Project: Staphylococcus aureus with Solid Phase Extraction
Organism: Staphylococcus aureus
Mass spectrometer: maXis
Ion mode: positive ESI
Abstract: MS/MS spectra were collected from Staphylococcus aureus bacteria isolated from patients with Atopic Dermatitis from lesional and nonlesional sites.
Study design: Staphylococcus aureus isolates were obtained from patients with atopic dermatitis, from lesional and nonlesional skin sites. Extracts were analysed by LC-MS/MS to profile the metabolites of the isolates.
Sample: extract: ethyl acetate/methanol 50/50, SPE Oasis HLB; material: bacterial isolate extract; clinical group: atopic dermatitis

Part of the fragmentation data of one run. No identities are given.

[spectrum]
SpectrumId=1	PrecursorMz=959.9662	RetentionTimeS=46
mz,INTENSITY
957.9861,100
957.9193,52
959.9544,34
357.9062,28
732.6391,28
241.9231,28
349.2765,24
596.3652,23
714.9890,23
721.1740,23
272.9342,21
614.4041,21
231.9389,20
244.0900,20
449.2235,19
541.3392,19
594.3335,19
469.1433,18
756.2570,18
546.4932,17
517.3950,16
790.0098,15

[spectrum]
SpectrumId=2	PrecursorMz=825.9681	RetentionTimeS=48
mz,INTENSITY
825.9658,100
245.8885,23
581.9363,16
693.9432,12
357.8998,10
263.8969,10
339.8999,8
286.8794,8
467.9343,8
188.0707,8
229.8985,7
470.9095,7
469.9458,7
695.9239,7
399.9189,6
269.9692,6
243.9019,6
355.8951,5
268.0804,5
254.9819,5
563.8759,5
251.9166,5

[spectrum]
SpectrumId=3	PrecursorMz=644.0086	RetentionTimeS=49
mz,INTENSITY
644.0063,100
267.0834,11
338.0723,10

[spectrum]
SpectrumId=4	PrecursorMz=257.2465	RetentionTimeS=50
mz,INTENSITY
89.0561,100
85.0975,57
147.1120,47
103.0722,39
172.1432,38
100.1108,32
234.9478,28

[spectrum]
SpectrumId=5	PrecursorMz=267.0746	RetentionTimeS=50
mz,INTENSITY
197.1832,100
211.0828,84
245.0534,77
156.8875,75
227.2442,73
205.0760,70
207.0983,67
224.8741,67
203.0809,63
227.1977,63
264.7365,63
211.1307,52
265.2292,31

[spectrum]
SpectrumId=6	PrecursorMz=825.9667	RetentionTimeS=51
mz,INTENSITY
825.9720,100
693.9491,22
622.0277,17
247.9006,10
581.9246,9
212.9148,8
263.9005,8
339.8946,7
188.0690,7
267.9371,6
337.9059,6
351.9102,6
205.1010,6
271.9298,5
333.9162,5
245.9363,5
490.9333,5
583.9340,5
450.8967,5
189.0653,5
246.8796,5
451.9114,5

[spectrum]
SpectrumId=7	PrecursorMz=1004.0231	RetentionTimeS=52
mz,INTENSITY
943.9977,100
945.0012,28
944.9374,17
945.9985,12
227.0775,11
577.0496,9
330.9634,8
431.9377,7
443.0205,6
968.2344,6
237.1446,5
944.8615,5
909.9189,4
901.9872,4
807.0810,4
805.1840,3
946.9839,3

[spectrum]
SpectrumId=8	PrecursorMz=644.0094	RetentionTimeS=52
mz,INTENSITY
644.0122,100
161.0222,9
263.9013,5
569.1427,4
284.0996,4
568.9333,4
551.0756,4
340.9696,3

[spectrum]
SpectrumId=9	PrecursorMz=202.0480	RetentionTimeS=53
mz,INTENSITY
202.0466,100
86.0941,13
173.1305,12
177.9565,11
159.9672,9

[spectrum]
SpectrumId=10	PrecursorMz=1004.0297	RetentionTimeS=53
mz,INTENSITY
943.9978,100
945.0005,13
945.0373,11
945.9918,10
790.0104,7
463.9702,6
644.0215,6
943.8239,5
821.0921,4
944.8886,4
298.0797,3
339.2188,3

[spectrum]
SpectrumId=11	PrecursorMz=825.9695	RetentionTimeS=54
mz,INTENSITY
825.9734,100
693.9503,10
622.0295,8
581.9316,8
419.9057,6
245.9033,6
263.9011,5
275.9055,5
434.0403,4
700.1732,4
205.0612,4
656.0558,4
205.0989,4
221.9653,4
247.8844,4
263.9193,4
357.8839,4
695.9718,3
265.8868,3
358.9020,3
643.9907,3
291.8613,3

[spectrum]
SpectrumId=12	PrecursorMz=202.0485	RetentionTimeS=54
mz,INTENSITY
202.0465,100
177.9806,15
153.9564,14
173.1161,14
87.0366,13
185.1200,13
184.9596,11
141.0882,10

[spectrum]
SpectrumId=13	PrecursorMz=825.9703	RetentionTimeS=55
mz,INTENSITY
825.9699,100
623.0297,10
205.0950,9
622.0300,8
583.9309,8
581.8872,7
276.9272,6
245.8884,6
693.9391,6
469.9064,6
261.9068,5
581.9313,5
319.9098,5
381.9538,5
375.9197,5
377.9184,5
339.8940,4
275.9140,4
479.8919,4
555.6663,4
246.9002,4
188.0706,4

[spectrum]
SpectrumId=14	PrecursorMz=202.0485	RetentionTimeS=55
mz,INTENSITY
202.0484,100
173.1227,19
155.0778,11
115.9796,10
155.1228,9

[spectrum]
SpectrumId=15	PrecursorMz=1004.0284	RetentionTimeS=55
mz,INTENSITY
943.9861,100
944.9894,45
946.0081,17
83.0204,14
790.9796,10
617.8436,9
654.8408,8
577.9521,7
700.6317,7
708.8113,6
661.2393,6
473.1363,4
682.2861,4
711.4852,4

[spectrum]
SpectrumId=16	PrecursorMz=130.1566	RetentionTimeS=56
mz,INTENSITY
130.1578,100
84.9616,23
113.0600,21

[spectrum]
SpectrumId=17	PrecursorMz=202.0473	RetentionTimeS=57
mz,INTENSITY
202.0490,100
149.1113,15
173.1320,13
177.9713,13
155.0788,13
185.0490,12
114.9879,10
128.9564,10
126.0918,9
159.9642,7
186.1241,4

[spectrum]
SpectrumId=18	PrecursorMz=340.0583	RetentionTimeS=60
mz,INTENSITY
340.0618,100
148.0614,22
296.1980,15
243.1499,14
293.8713,12
314.1795,10
326.0162,9
311.1909,8

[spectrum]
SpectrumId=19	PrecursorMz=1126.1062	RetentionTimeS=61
mz,INTENSITY
205.0957,100
188.0719,42
922.0115,35
206.1001,11
922.0684,9
790.0088,7
923.0112,5
927.5830,5
789.8878,5
1055.4885,4
324.2364,4
988.9262,4
678.0112,4

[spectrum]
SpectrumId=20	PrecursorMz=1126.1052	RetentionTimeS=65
mz,INTENSITY
205.0958,100
188.0711,51
922.0046,22
206.0898,11
156.0592,7
146.0635,7
189.0685,6
190.0797,5
921.8901,5
923.9870,5
159.0874,5
923.0118,5
301.1524,5
207.0994,4
204.1147,4
250.9110,4
677.9891,4
556.0793,3
566.9362,3
790.0161,3
1109.9147,3

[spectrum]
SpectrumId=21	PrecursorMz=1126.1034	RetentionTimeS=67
mz,INTENSITY
205.0958,100
188.0701,94
922.0151,64
206.0995,20
189.0810,14
159.0779,9
790.0068,9
1015.9304,8
228.0831,6
453.9763,6
675.9647,6
726.9578,6
237.9550,6
923.0123,6
845.1373,5
189.0559,5
283.0458,5
778.9133,5
565.9553,5
504.9919,5
789.9709,5
677.9637,4

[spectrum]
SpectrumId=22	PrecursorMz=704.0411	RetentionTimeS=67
mz,INTENSITY
644.0080,100
645.0176,15
84.9049,11
610.9396,10
350.7752,9
198.0918,8
250.1116,8
553.1618,8
622.0308,8
400.9873,7
334.8465,5
644.9639,5
247.1380,4

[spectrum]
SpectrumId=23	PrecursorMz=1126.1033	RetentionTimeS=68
mz,INTENSITY
205.0952,100
188.0698,48
921.9943,29
189.0710,20
206.0977,15
923.0118,9
921.8000,5
433.9506,4
599.2050,4
677.9786,4
205.0527,3
209.0674,3

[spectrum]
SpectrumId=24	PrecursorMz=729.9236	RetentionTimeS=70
mz,INTENSITY
729.9310,100
261.8629,40
485.8849,38
263.8571,35
373.8751,20
727.9606,17
375.8751,16
247.8838,15
357.0158,15
376.8781,15
199.9256,14
613.1816,13
646.7988,12
256.9305,11
233.9739,10
635.7634,10
243.8873,8
255.2097,5
617.9174,5

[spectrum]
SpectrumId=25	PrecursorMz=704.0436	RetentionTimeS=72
mz,INTENSITY
644.0109,100
645.0148,20
643.8789,20
439.1436,15
554.9956,15
646.0124,12
499.1831,11
602.0278,11
326.2142,10
551.2955,6
689.3115,5

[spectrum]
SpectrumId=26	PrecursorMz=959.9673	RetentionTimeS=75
mz,INTENSITY
959.9669,100
957.9937,60
957.9256,33
413.9410,19
377.8708,17
247.9342,16
701.9385,16
583.9395,15
658.9650,15
369.7741,14
825.9548,14
357.9118,14
487.9359,14
663.1830,14
404.0275,13
405.9461,13
545.9601,13
789.9786,13
355.9103,12
467.9257,12
593.4130,12
901.0238,12

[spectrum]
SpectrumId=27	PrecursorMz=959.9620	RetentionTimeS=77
mz,INTENSITY
959.9559,100
957.9837,47
713.9498,23
247.9417,21
337.2874,20
358.9404,17
717.7866,17
941.4670,16
321.0816,15
657.9499,15
769.0185,14
826.9987,14
283.1006,13
791.0228,12
302.0432,12
902.0130,11
714.0020,11
846.9871,11
690.2067,10
579.9290,10
274.9183,9
825.9372,8

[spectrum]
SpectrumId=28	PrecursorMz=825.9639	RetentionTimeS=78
mz,INTENSITY
825.9639,100
622.0231,29
581.9305,13
355.9130,13
263.9052,12
205.0959,9
623.0227,8
188.0647,7
229.9102,7
693.9507,7
247.8843,7
245.8877,7
359.9108,7
357.9130,6
449.9016,6
245.9348,5
162.9607,5
299.9350,5
337.8830,5
561.9234,5
243.8818,5
266.8829,4

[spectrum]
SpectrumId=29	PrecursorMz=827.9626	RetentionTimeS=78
mz,INTENSITY
825.9653,100
622.0331,58
827.9633,39
205.0994,24
581.9222,22
623.0169,10
188.0741,10
825.8443,10
561.9207,8
283.1057,8
540.0078,7
268.9800,7
693.9401,7
250.0086,7
675.9017,7
241.8968,6
339.8915,6
543.9557,6
357.9185,6
621.9572,6
375.7405,6
574.9540,6

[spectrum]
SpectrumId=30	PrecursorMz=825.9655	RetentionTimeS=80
mz,INTENSITY
825.9642,100
622.0294,48
188.0753,39
205.0962,38
693.9445,26
357.9056,11
337.8967,10
236.9565,10
245.8952,9
188.0364,9
623.0426,8
294.9580,8
581.9353,7
245.8547,7
239.0938,7
477.9841,7
189.0750,7
263.9029,7
457.0401,7
469.8589,6
472.8916,6
476.9489,6

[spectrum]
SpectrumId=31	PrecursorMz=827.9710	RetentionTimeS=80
mz,INTENSITY
825.9639,100
622.0246,67
827.9666,29
205.0998,25
245.8900,20
337.9022,16
623.0278,14
188.0697,12
693.9671,12
581.9280,11
263.8875,8
321.9297,8
236.9594,8
247.8850,7
469.9174,7
325.8839,7
263.9085,6
825.8714,6
570.0101,6
188.0416,6
695.9377,6
471.8983,5

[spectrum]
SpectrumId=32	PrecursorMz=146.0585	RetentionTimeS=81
mz,INTENSITY
146.0593,100
127.0752,24
118.0615,22
99.0847,16
97.9895,13
122.9612,12

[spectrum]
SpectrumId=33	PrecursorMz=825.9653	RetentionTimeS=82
mz,INTENSITY
825.9713,100
622.0275,43
205.0961,25
245.8843,14
188.0693,13
693.9686,8
431.9494,6
579.9537,5
583.8985,5
623.0220,5
391.9383,5
337.9101,5
315.8958,4
356.8955,4
643.9749,4
247.8837,4
475.9944,4
540.0160,4
265.9420,4
265.9005,4
209.1272,4
627.9955,4

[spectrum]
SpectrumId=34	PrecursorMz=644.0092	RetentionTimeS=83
mz,INTENSITY
644.0088,100
370.0051,12
250.0601,7
377.1697,7
485.0693,7
438.1868,3

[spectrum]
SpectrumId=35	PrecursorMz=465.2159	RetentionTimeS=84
mz,INTENSITY
205.0990,100
188.0698,70
206.0993,27
189.0666,15
261.1257,15
189.0814,14
235.1293,12
387.0413,12
443.1535,11
132.0853,9
295.1829,5

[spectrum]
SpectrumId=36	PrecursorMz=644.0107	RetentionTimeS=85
mz,INTENSITY
644.0149,100
448.2049,11
357.2187,10
245.8936,10
376.9266,8

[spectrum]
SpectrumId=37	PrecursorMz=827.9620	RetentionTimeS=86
mz,INTENSITY
825.9655,100
622.0368,39
827.9515,27
581.9285,21
263.9012,18
205.0961,16
188.0670,10
583.9238,10
337.9123,10
623.0240,8
245.9387,8
825.7987,7
226.9772,6
543.9164,6
239.9588,6
561.8854,6
375.9134,6
275.9781,5
286.8903,5
257.9095,5
279.0590,5
288.9301,5

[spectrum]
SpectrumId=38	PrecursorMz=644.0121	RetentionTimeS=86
mz,INTENSITY
644.0087,100
425.1022,10
357.0234,8
501.8134,7
371.0692,7
376.9226,5
323.2456,5
472.0141,5
577.8093,5
638.1023,5
602.0305,4
184.1581,3

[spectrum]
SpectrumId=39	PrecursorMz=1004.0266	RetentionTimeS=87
mz,INTENSITY
943.9979,100
944.9816,17
424.0941,8
789.9521,8
536.8032,7
945.0774,7
943.8984,7
579.9456,5
657.9510,5
902.0410,5
353.9551,5
943.8046,5
284.1268,5
745.2095,4
724.0698,4
927.8621,4
603.9217,4
946.0313,4
812.8593,4

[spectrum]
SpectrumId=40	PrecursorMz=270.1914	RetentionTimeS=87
mz,INTENSITY
270.1927,100
211.1362,20
229.2128,20
247.0501,14
186.9513,12
93.0707,10
244.0296,10
252.1805,9
177.8000,9
225.2075,8
170.1041,6

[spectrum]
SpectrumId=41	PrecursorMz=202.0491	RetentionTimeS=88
mz,INTENSITY
202.0486,100
201.1208,24
202.0105,17
201.9707,14
202.0929,13

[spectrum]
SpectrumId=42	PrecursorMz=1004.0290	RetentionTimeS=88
mz,INTENSITY
943.9948,100
944.9940,31
943.9083,22
86.0986,11
311.9731,11
392.8952,9
283.0919,9
824.0185,8
611.0452,8
513.0849,8
572.5922,8
944.9351,7
709.9474,7
944.0714,7
707.9887,6
943.6486,5
739.8196,5
929.5917,4
945.9844,4
565.9669,3
867.9330,3

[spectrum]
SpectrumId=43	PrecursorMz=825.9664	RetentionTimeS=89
mz,INTENSITY
825.9714,100
193.9570,7
693.9612,6
622.0380,5
471.9087,4
336.8939,4
711.9500,4
487.3666,4
360.8835,4
247.8900,4
644.0151,4
335.9073,4
469.9043,4
581.9476,4
243.8914,3
271.9279,3
265.8818,3
508.9294,3
264.1296,3
338.9073,3
245.8888,3
821.9985,3

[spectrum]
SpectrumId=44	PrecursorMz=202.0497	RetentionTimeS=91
mz,INTENSITY
202.0490,100
160.9219,25
173.1254,18
160.0087,16
190.9637,11
182.9851,4

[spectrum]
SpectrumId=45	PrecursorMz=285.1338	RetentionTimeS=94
mz,INTENSITY
265.2592,100
225.2221,97
283.1085,94
215.1992,68
267.2003,57
281.9283,56
263.1042,52
145.1081,51
149.1242,50
248.2464,50
227.1005,49
264.0437,48
223.2045,45
167.1457,39
177.1214,29
283.1497,20
140.0232,14

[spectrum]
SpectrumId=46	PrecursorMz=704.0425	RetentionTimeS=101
mz,INTENSITY
644.0089,100
265.1106,14
611.9697,11
241.8340,10
645.0004,10
486.2151,9
369.9727,8
357.9832,8
643.9504,8
601.8454,8
504.2140,7
437.2668,4
646.0231,4
356.1138,4
249.3131,3

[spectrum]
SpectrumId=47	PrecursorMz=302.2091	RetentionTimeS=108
mz,INTENSITY
302.2073,100
189.1185,31
190.1232,16
243.0734,14
261.1205,12
282.0218,12
217.7642,11
214.0910,7
257.3144,7

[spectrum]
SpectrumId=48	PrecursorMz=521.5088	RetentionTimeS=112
mz,INTENSITY
261.1204,100
424.4623,18
398.1234,17
255.0959,16
263.1615,15
186.9873,14
283.1158,13
262.1137,12
194.0270,11
261.0552,11
228.9028,11
482.0621,10
285.8542,6
262.1447,5
304.3302,4

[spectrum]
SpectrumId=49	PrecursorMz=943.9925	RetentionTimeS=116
mz,INTENSITY
943.9968,100
150.9662,11
582.1200,10
251.0818,9
353.8003,8
340.2243,6
473.4942,6
713.7886,6
661.0784,6
417.0947,5
733.9521,5
544.2061,4
527.2793,4
535.0861,4
161.2081,2

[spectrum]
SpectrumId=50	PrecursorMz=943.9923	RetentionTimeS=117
mz,INTENSITY
943.9908,100
941.9944,9
922.0640,8
283.1001,8
415.0471,6
280.9753,6
543.2189,6
553.7158,6
337.1339,5
353.0578,5
388.9924,4
463.9774,4
532.9656,4
711.2047,4
249.9251,4
471.1759,4
422.0351,4
784.0599,4
684.9185,3
760.3358,3
829.0671,3
393.9882,3

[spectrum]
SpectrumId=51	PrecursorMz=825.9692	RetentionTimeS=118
mz,INTENSITY
825.9644,100
337.8965,12
581.9344,10
583.9374,8
245.8950,8
449.9169,8
357.9129,7
263.9039,6
370.9800,6
302.9336,6
469.9094,6
339.9083,5
382.0932,5
305.0973,5
313.9126,5
467.9198,5
263.9249,4
693.9636,4
183.9509,4
560.9840,4
582.9112,4
823.5245,4

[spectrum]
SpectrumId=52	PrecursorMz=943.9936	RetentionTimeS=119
mz,INTENSITY
943.9923,100
279.9113,9
397.0544,6
749.4047,6
351.1890,5
940.3385,5
346.0982,5
845.9950,5
682.9937,4
681.1403,3
665.2752,3
807.3728,3
621.9958,3
283.1067,3
922.0140,3
216.8364,3
425.0520,3
555.3290,3

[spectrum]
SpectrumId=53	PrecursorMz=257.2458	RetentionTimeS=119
mz,INTENSITY
89.0580,100
135.1154,67
197.1306,67
202.7623,67
155.0790,65
223.1506,58
130.0557,57
237.2105,56
139.1080,54
154.0737,48
203.1822,48

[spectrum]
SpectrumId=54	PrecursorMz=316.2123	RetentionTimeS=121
mz,INTENSITY
316.2138,100
225.1169,28
203.1371,20
225.2570,20
227.1683,19
159.0622,18
173.0685,18
271.1344,18
169.1357,17
176.0924,17
245.1293,14
306.1851,14
130.0576,11
239.0412,11
185.1500,8
297.1625,8

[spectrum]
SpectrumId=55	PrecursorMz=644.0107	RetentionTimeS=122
mz,INTENSITY
644.0172,100
196.1166,28
321.0934,20
447.1327,16
383.1967,13
585.3718,13
385.1868,11
185.0870,10
381.2435,9
586.3080,8
277.0316,8
385.2635,4

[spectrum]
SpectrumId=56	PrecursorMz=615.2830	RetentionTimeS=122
mz,INTENSITY
615.2899,100
247.1092,77
369.1833,28
249.1134,23
248.1103,21
351.1710,19
240.1285,19
209.0927,15
286.1464,15
201.1034,15
571.2740,13
484.2320,13
186.0617,12
400.9935,12
342.1723,11
334.0562,10
324.1466,9
195.1141,9
484.2688,9
341.1281,8
357.2280,8
181.1008,8

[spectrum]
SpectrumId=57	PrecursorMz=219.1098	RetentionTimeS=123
mz,INTENSITY
219.1099,100
201.1055,22
194.9413,21

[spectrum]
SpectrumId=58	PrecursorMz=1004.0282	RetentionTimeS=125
mz,INTENSITY
943.9850,100
945.0030,24
922.0305,22
330.0146,19
868.2812,15
789.9919,10
360.8721,9
580.2297,9
875.7173,8
943.8592,8
529.7778,8
755.8824,8
943.8176,3

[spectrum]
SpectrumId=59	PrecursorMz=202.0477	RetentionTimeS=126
mz,INTENSITY
202.0462,100
177.9561,22
125.0949,5

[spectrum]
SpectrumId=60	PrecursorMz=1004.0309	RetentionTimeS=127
mz,INTENSITY
943.9941,100
943.9236,18
667.7489,17
228.9142,16
470.0398,13
683.0963,12
944.9974,11
502.2137,10
86.9054,10
510.2404,9
775.9693,9
526.4799,9
750.4422,9
592.8362,9
747.1835,9
944.8881,8
652.9587,8
922.0284,8
448.0754,7
944.9413,7
945.9744,7
927.0704,6

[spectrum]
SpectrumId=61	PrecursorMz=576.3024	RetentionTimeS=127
mz,INTENSITY
314.1694,100
217.1163,92
266.1260,54
235.1196,29
576.3062,28
573.3085,18
249.1007,15
500.2279,15
110.0751,15
501.2298,12
314.6591,12
574.3184,12
251.1514,11
293.2002,11
267.9596,10
428.2162,10
363.1814,10
234.1275,10
84.0344,10
276.1017,10
236.1200,10
328.1577,9

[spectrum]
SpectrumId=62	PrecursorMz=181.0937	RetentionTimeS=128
mz,INTENSITY
181.0973,100
157.9746,12
131.9728,10
97.9670,10
141.9546,9

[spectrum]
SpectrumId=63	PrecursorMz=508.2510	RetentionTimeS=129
mz,INTENSITY
508.2539,100
227.1143,16
391.2023,14
110.0703,13
210.1114,11
419.2017,9
349.1339,5
251.1393,5
169.1000,4
261.1426,4
223.1631,4
325.1858,4
129.1017,3
111.0755,3
227.0710,3
181.1054,3
229.1440,3
251.0841,3
209.1056,3
401.2013,3
212.0743,3
373.1972,2
